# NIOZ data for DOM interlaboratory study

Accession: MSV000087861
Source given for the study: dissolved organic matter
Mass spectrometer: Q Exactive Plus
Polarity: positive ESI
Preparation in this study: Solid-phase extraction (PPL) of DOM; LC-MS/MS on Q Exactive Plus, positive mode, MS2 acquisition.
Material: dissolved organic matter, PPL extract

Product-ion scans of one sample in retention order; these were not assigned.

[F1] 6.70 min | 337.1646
strong (>30%): 259.1327 319.1540 337.1634
medium (5-30%): 119.0858 145.1015 157.1012 161.0960 171.1166 173.0961 187.1113 189.0909 199.1120 203.1065 213.0909 213.1270 217.0861 217.1221 231.1014 231.1377 241.1224 245.0805 245.1163 259.0963 273.1483 277.1080 277.1436 291.1590 305.1028

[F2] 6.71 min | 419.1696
strong (>30%): 419.1684
medium (5-30%): 57.0706 71.0861 83.0497 85.1018 133.1014 149.0232 201.0910 211.1123 225.1277 227.1070 239.1075 253.1222 267.1014 267.1378 281.1173 295.1333 299.1272 313.1440 323.1276 327.1591 341.1389 359.1497 373.1630 381.1628 383.1482 387.1452 401.1539

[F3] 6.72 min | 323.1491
strong (>30%): 203.1068 245.1169 323.1472
medium (5-30%): 73.0654 109.0649 133.1016 157.1012 161.0961 171.1170 175.0757 175.1124 185.0960 189.0906 189.1273 199.1118 203.0704 217.0866 217.1221 231.1014 235.1307 249.1102 259.1328 263.1277 273.1122 277.1433 291.1228 305.1383 305.1750

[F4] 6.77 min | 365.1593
strong (>30%): 365.1574
medium (5-30%): 145.1012 157.1008 159.0805 171.1167 173.0962 185.0961 199.1120 201.0913 203.1071 213.0919 213.1270 217.1218 227.1072 231.1018 241.1220 245.1166 259.1316 269.1165 273.1122 287.1275 301.1434 305.1382 315.1222 319.1536 333.1328 347.1478 347.1855

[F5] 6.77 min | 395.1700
strong (>30%): 317.1385 395.1684
medium (5-30%): 95.0860 109.0650 171.1169 173.0961 177.0911 187.1119 189.0904 199.1117 201.0906 203.1065 211.1119 215.1060 229.0878 229.1221 243.1024 243.1390 257.1169 271.1328 275.1285 285.1118 299.1276 303.1231 335.1496 345.1328 363.1418 377.1574

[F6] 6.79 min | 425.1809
strong (>30%): 83.0496 95.0496 99.0445 109.0651 119.0855 123.0809 135.0805 161.0958 173.0959 199.1116 213.0922 227.1071 231.1009 241.0873 241.1226 245.1176 255.1013 269.1167 273.1103 287.1277 301.1426 315.1223 329.1378 347.1489 365.1628 375.1441 393.1591 407.1721

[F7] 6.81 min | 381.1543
strong (>30%): 131.1180 381.1499
medium (5-30%): 83.0495 109.0648 114.0918 173.0951 175.0757 187.1116 199.1119 201.0909 215.1070 229.0870 229.1228 243.1009 243.1391 257.1181 261.1103 271.0952 275.1260 285.1106 289.1054 303.1210 303.1570 317.1361 321.1331 331.1173 349.1252 363.1398

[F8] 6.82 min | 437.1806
strong (>30%): 83.0495 93.0703 95.0496 119.0857 163.0747 211.1127 213.0912 225.1279 239.1077 241.1220 253.1234 257.1166 271.1329 285.1120 299.1281 313.1069 313.1437 317.1380 327.1220 331.1544 341.1386 345.1328 359.1489 373.1662 387.1401 391.1779 405.1577 419.1692

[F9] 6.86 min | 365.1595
strong (>30%): 365.1573
medium (5-30%): 109.0650 119.0857 145.1013 171.1163 173.0955 185.0960 199.1119 203.1065 213.0913 217.0858 217.1218 227.1068 231.1007 241.1223 245.1169 255.1008 259.1328 269.1166 273.1115 273.1472 287.1273 301.1430 305.1379 315.1223 319.1536 333.1337 347.1483

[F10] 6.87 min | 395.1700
strong (>30%): 395.1679
medium (5-30%): 83.0496 107.0857 109.0650 135.0802 171.1164 173.0958 187.1125 201.0909 211.1112 215.1059 229.0862 229.1225 239.1071 243.1015 257.1172 271.1010 271.1322 275.1276 285.1119 289.1428 299.1279 303.1231 317.1382 335.1513 345.1327 363.1455 377.1593

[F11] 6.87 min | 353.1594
strong (>30%): 173.0963 215.1069 233.1161 243.1012 261.1117 275.1273 303.1227 321.1344 335.1489 353.1575
medium (5-30%): 109.0649 119.0858 133.1011 147.0807 159.0801 161.0962 163.0753 187.1117 189.0911 191.1066 201.0910 205.1215 219.1012 229.1223 247.0939 247.1320 257.1170 293.1389

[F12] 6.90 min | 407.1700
strong (>30%): 407.1679
medium (5-30%): 83.0498 107.0858 109.0651 173.0964 185.0964 213.0908 223.1129 227.1073 241.1224 255.1031 255.1380 259.1351 269.1176 283.1331 287.1271 297.1119 301.1433 311.1279 315.1230 315.1548 329.1382 343.1540 347.1488 357.1306 361.1648 375.1436 389.1555

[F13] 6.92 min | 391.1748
strong (>30%): 391.1729
medium (5-30%): 157.1013 171.1174 173.0962 187.1119 211.1119 225.1277 227.1067 229.1220 239.1071 241.1220 243.1021 253.1231 257.1168 267.1372 271.0963 271.1327 285.1122 285.1483 295.1320 299.1276 313.1436 327.1584 331.1544 345.1701 359.1104 359.1489 373.1641

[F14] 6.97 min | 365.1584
strong (>30%): 365.1574
medium (5-30%): 199.1120 217.1223 227.1066 231.1021 241.1219 245.1173 259.1326 269.1178 273.1118 287.1277 305.1391 319.1545 333.1329 347.1481
weak (<5%): 157.1015 161.0960 171.1167 173.0961 185.0958 203.1069 213.0914 213.1262 231.1376 255.1021 287.1639 301.1436 347.1863

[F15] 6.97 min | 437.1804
strong (>30%): 437.1855
medium (5-30%): 83.0498 123.0808 177.0911 185.0963 201.0911 229.1226 239.1072 241.1227 243.1017 253.1220 257.1185 271.1334 281.1170 285.1120 299.1283 313.1432 317.1390 327.1228 341.1381 345.1331 359.1493 373.1658 377.1610 387.1396 391.1774 405.1560 419.1687

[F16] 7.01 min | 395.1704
strong (>30%): 257.1172 317.1385 395.1677
medium (5-30%): 109.0651 119.0855 157.1017 161.0958 187.1119 201.0922 213.0929 215.1066 229.1230 243.1020 243.1389 271.0961 271.1326 275.1276 285.1119 289.1069 289.1433 299.1277 299.1636 303.1232 331.1534 335.1499 345.1315 363.1428 377.1567

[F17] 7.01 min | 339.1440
strong (>30%): 159.0807 173.0962 201.0918 219.1010 233.1161 247.0962 261.1116 279.1235 307.1178 321.1694 339.1408
medium (5-30%): 95.0858 109.0651 119.0857 145.1013 161.0962 175.1118 177.0914 187.0755 187.1116 191.0706 191.1065 203.1071 205.0860 215.1070 229.0861 243.1374 261.1493

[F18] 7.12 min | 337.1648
strong (>30%): 231.1017 259.1325 319.1539 337.1629
medium (5-30%): 151.0755 157.1013 159.0805 171.1169 173.0960 175.0753 187.1117 189.0907 199.1116 203.0701 203.1069 213.0915 213.1266 217.0853 217.1219 227.1068 231.1378 235.1312 241.1228 245.1171 273.1479 277.1095 291.1593 305.1383

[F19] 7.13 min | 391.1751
strong (>30%): 391.1736
medium (5-30%): 109.0650 119.0858 135.0807 201.0911 211.1123 225.0926 225.1273 227.1068 229.1221 243.1016 253.1224 257.1166 267.1378 271.0971 271.1326 285.1121 285.1487 295.1329 299.1277 313.1063 313.1434 327.1585 331.1542 341.1386 345.1701 359.1508 373.1640

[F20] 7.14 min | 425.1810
strong (>30%): 59.0499 425.1861
medium (5-30%): 83.0497 109.0651 135.0802 187.1119 199.1116 203.1068 213.0910 217.0865 227.1070 241.0857 241.1227 245.1172 255.1017 269.1175 273.1125 287.1280 301.1067 305.1401 315.1227 329.1381 333.1346 347.1497 365.1617 375.1426 393.1579 407.1693

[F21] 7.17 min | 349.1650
strong (>30%): 349.1625
medium (5-30%): 119.0857 145.1014 157.1015 173.0959 185.1324 187.1117 199.1117 201.0910 201.1276 211.1114 215.1064 225.1273 229.0868 229.1225 243.1013 243.1379 257.1178 257.1534 271.1326 275.1276 285.1481 289.1068 289.1434 299.1277 303.1589 317.1391 331.1535

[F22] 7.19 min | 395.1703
strong (>30%): 395.1688
medium (5-30%): 83.0497 95.0858 109.0652 119.0859 123.0809 133.1014 137.0600 151.0755 187.1122 189.0913 197.0965 201.0913 215.1067 229.1224 239.1068 243.1017 257.1170 261.1104 271.1318 275.1281 285.1116 299.1274 303.1232 317.1381 335.1501 345.1332 363.1414

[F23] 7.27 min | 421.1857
strong (>30%): 421.1839
medium (5-30%): 109.0652 119.0853 135.0804 161.0961 173.0959 227.1079 237.1282 241.1220 255.1026 255.1385 269.1177 283.1328 297.1480 301.1437 311.1278 315.1227 315.1593 325.1441 329.1383 343.1542 357.1691 361.1302 361.1649 371.1480 375.1833 389.1634 403.1733

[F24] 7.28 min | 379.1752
strong (>30%): 301.1432 379.1737
medium (5-30%): 109.0651 157.1009 171.1169 199.1117 203.1075 213.0916 213.1268 227.1074 231.1020 231.1380 241.1228 245.1171 255.1375 259.1328 269.1169 273.1125 273.1479 283.1327 287.1273 315.1594 319.1538 329.1381 333.1693 347.1093 347.1508 361.1642

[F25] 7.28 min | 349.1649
strong (>30%): 349.1631
medium (5-30%): 119.0858 157.1012 159.1169 173.0959 183.1169 185.0963 187.1116 201.0911 201.1277 211.1115 215.1071 225.1278 229.0867 229.1223 243.1013 243.1382 257.1167 257.1538 271.1326 285.1483 289.1080 289.1437 299.1279 303.1588 317.1383 331.1535 331.1904

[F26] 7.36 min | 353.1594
strong (>30%): 173.0959 215.1068 219.1010 353.1570
medium (5-30%): 107.0859 109.0653 119.0857 145.1013 149.0959 159.0807 187.1118 191.1065 201.0914 205.0858 205.1227 229.0856 229.1226 233.1161 243.1019 247.0945 247.1321 257.1167 261.1115 275.1268 279.1192 293.1388 303.1226 321.1351

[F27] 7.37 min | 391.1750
strong (>30%): 391.1734
medium (5-30%): 183.1159 199.1123 211.1120 215.1062 225.0918 225.1274 229.1223 239.1069 239.1434 243.1011 243.1384 253.1229 257.1170 267.1378 271.1333 281.1170 285.1486 299.1277 313.1438 317.1389 327.1590 331.1539 341.1387 345.1687 359.1497 373.1631 373.2068

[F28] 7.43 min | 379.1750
strong (>30%): 379.1727
medium (5-30%): 107.0862 119.0856 121.1012 145.1007 171.1171 199.1122 213.1276 217.0858 227.1072 231.1377 241.1218 245.1175 255.1378 259.0949 259.1324 269.1162 273.1123 273.1481 283.1317 287.1272 301.1429 315.1583 319.1168 319.1544 329.1378 347.1492 361.1631

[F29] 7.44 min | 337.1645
strong (>30%): 259.1326 337.1631
medium (5-30%): 83.0497 107.0858 145.1012 157.1012 161.0959 171.1167 173.0965 189.0914 199.1122 203.1069 213.1274 217.0860 217.1221 227.1071 231.1004 231.1377 241.1227 245.1167 259.0968 273.1486 277.1051 277.1436 287.1273 291.1596 305.1384 319.1536

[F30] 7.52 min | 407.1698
strong (>30%): 407.1670
medium (5-30%): 95.0496 109.0653 119.0856 133.1013 135.0804 157.1010 163.0755 199.1115 227.1067 241.1220 245.1159 255.1008 255.1378 269.1172 283.1327 287.1269 297.1120 301.1430 315.1225 315.1591 329.1377 329.1743 347.1486 357.1327 361.1629 375.1418 389.1534

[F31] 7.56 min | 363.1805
strong (>30%): 363.1789
medium (5-30%): 157.1010 159.0806 171.1169 173.0964 187.1118 199.1117 211.1124 215.1070 225.1279 229.1221 239.1438 243.1004 243.1377 257.1163 257.1534 271.0966 271.1327 285.1122 285.1482 299.1641 303.1228 303.1592 313.1433 317.1748 331.1166 331.1549 345.1695

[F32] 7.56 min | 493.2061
strong (>30%): 493.2079
medium (5-30%): 81.0703 83.0496 86.0969 93.0702 95.0496 95.0859 105.0703 107.0858 109.0650 119.0855 121.0651 121.1013 123.0807 135.0805 143.0858 147.0806 151.0756 157.1013 161.0960 175.1112 177.0910 185.1298 187.1117 253.1217 415.1752 461.1906 475.1915

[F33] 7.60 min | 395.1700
strong (>30%): 395.1678
medium (5-30%): 73.0654 83.0495 107.0858 109.0651 123.0808 145.0865 171.1174 173.0959 187.1120 197.0959 201.0910 215.1069 229.0867 229.1219 239.1063 243.1017 257.1169 271.1328 275.1282 285.1118 299.1280 303.1230 317.1383 317.1750 335.1539 345.1334 363.1440

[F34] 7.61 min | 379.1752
strong (>30%): 379.1732
medium (5-30%): 107.0860 145.1009 157.1008 171.1168 173.0959 185.0964 185.1321 187.1113 199.1121 203.1060 213.0921 227.1065 241.1225 245.1169 255.1385 259.1326 269.1172 273.1154 273.1478 283.1328 287.1281 301.1432 319.1550 329.1382 333.1687 347.1492 361.1643

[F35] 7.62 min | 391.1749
strong (>30%): 391.1729
medium (5-30%): 119.0858 145.1014 187.1120 197.0958 199.1122 211.1117 225.0910 225.1268 227.1067 229.1225 243.1014 243.1381 253.1231 257.1174 267.1377 271.0985 271.1322 285.1480 299.1277 313.1436 327.1587 331.1158 331.1535 341.1370 345.1693 359.1476 373.1634

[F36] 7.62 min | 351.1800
strong (>30%): 351.1781
medium (5-30%): 109.0653 133.1017 157.1012 173.0964 175.1117 185.0964 187.1115 189.0912 203.1068 213.0913 213.1271 217.0861 217.1218 227.1429 231.1015 231.1378 241.1228 245.1164 245.1534 255.1377 259.0960 259.1328 273.1152 273.1471 291.1246 291.1561 333.1696

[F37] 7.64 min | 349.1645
strong (>30%): 349.1630
medium (5-30%): 95.0860 109.0653 157.1012 161.0962 173.0959 183.1171 187.1120 201.0910 201.1272 211.1122 215.1064 225.1276 229.0860 229.1222 243.1018 243.1381 253.1221 257.1172 257.1537 271.1326 285.1481 289.1078 289.1435 303.1585 317.1386 331.1535 331.1908

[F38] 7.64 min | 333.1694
strong (>30%): 333.1682
medium (5-30%): 109.0652 137.0597 145.1012 157.1012 171.1170 173.0963 185.0961 185.1328 199.1120 213.0911 213.1270 227.1069 227.1428 231.1374 241.1225 245.1165 245.1532 255.1013 255.1376 259.1319 269.1532 273.1119 273.1482 287.1638 301.1072 301.1433 315.1588

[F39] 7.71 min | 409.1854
strong (>30%): 107.0857 109.0651 119.0857 135.0806 157.1013 173.0959 199.1120 201.0906 201.1271 215.1059 229.1223 239.1084 243.1015 243.1381 253.1232 257.1180 271.1330 285.1482 289.1434 299.1266 303.1230 313.1434 317.1384 331.1540 349.1664 359.1488 377.1616 391.1759

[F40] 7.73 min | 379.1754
strong (>30%): 379.1732
medium (5-30%): 109.0651 119.0858 145.1012 157.1012 171.1170 173.0961 185.0959 199.1118 213.1275 217.1221 227.1072 241.1224 245.1164 255.1382 259.1324 269.1171 273.1140 273.1490 283.1323 287.1281 301.1434 305.1381 319.1541 329.1381 333.1715 347.1492 361.1640

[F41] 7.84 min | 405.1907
strong (>30%): 405.1890
medium (5-30%): 81.0704 83.0497 109.0654 123.0806 215.1068 225.1269 229.1230 253.1227 267.1374 271.1323 281.1172 281.1528 285.1115 285.1480 295.1314 299.1265 299.1631 313.1433 327.1220 327.1591 341.1736 345.1319 345.1691 355.1520 359.1870 373.1685 387.1782

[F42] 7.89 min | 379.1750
strong (>30%): 379.1730
medium (5-30%): 123.0808 133.1013 159.0804 159.1167 171.1172 173.0954 185.0959 199.1122 213.1280 217.1217 227.1076 231.1016 231.1379 241.1224 245.1174 255.1383 259.1323 269.1171 273.1481 283.1328 287.1277 301.1432 319.1546 329.1383 333.1724 347.1484 361.1626

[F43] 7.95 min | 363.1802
strong (>30%): 363.1783
medium (5-30%): 81.0703 107.0857 109.0650 171.1165 173.0958 187.1122 197.0964 211.1122 211.1474 215.1068 225.1272 229.1222 239.1431 243.1011 243.1373 257.1170 257.1534 271.1326 271.1664 285.1481 299.1640 303.1225 303.1583 313.1432 317.1741 331.1538 345.1693

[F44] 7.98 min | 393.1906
strong (>30%): 393.1893
medium (5-30%): 69.0705 107.0859 109.0653 123.0806 145.1009 157.1012 187.1121 203.1065 213.0911 213.1276 227.1073 241.1223 245.1166 255.1026 255.1372 273.1139 273.1444 283.1327 287.1637 297.1487 301.1432 315.1591 333.1703 343.1538 361.1241 361.1676 375.1789

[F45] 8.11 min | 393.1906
strong (>30%): 393.1893
medium (5-30%): 95.0497 109.0652 119.0861 133.1011 157.1017 173.0965 187.1120 199.1118 213.0919 213.1278 231.1013 241.1230 245.1166 255.1382 269.1192 283.1326 287.1276 287.1635 297.1481 301.1437 315.1594 333.1331 333.1692 343.1540 347.1842 361.1644 375.1812

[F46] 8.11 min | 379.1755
strong (>30%): 379.1728
medium (5-30%): 107.0858 109.0647 119.0857 120.0811 123.0807 133.1011 145.1010 157.1013 199.1121 213.0911 213.1273 217.1219 227.1077 231.1369 241.1228 245.1169 255.1375 259.1319 269.1167 273.1480 283.1323 287.1273 301.1428 319.1544 329.1378 347.1490 361.1641

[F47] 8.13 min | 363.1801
strong (>30%): 363.1790
medium (5-30%): 81.0705 107.0858 133.1013 145.1010 173.0808 192.1024 193.1048 197.1328 211.1139 215.1060 225.1278 229.1224 243.1010 243.1381 257.1165 257.1545 267.1381 271.0974 271.1327 285.1120 285.1483 303.1230 303.1589 313.1430 317.1743 331.1540 345.1698

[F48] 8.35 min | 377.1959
strong (>30%): 377.1947
medium (5-30%): 69.0341 119.0857 123.0804 173.0961 187.1120 203.1064 211.1116 213.1271 215.1063 229.1220 238.2161 243.1387 257.1172 257.1530 271.1324 271.1674 274.1940 285.1486 299.1279 299.1643 303.1591 317.1440 317.1719 327.1588 331.1902 345.1697 359.1847

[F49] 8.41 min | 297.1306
strong (>30%): 297.1290
medium (5-30%): 69.0706 81.0704 93.0704 95.0860 107.0859 109.0650 109.1015 119.0857 121.1016 123.0806 133.1015 135.0806 135.1171 145.1013 149.0964 159.1170 163.0756 177.0911 187.1123 201.1276 205.0858 205.1227 209.1334 219.1377 237.1261 247.1330 265.1436

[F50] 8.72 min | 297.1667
strong (>30%): 297.1687
medium (5-30%): 69.0706 81.0704 93.0703 95.0862 107.0858 109.0651 109.1014 119.0859 121.1015 145.1012 159.1168 163.1118 177.0916 177.1273 191.1066 195.1178 205.0865 205.1228 209.0980 219.1378 223.1149 237.1302 247.1327 251.1447 265.1453 279.1379 283.0598

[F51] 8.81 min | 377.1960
strong (>30%): 377.1943
medium (5-30%): 81.0704 95.0862 107.0862 119.0860 121.1014 133.1012 135.0804 145.1012 171.1167 211.1122 239.1431 243.1019 243.1380 257.1175 257.1540 267.1375 271.1694 281.1531 285.1117 285.1479 299.1276 299.1638 317.1384 327.1591 331.1904 345.1698 359.1850
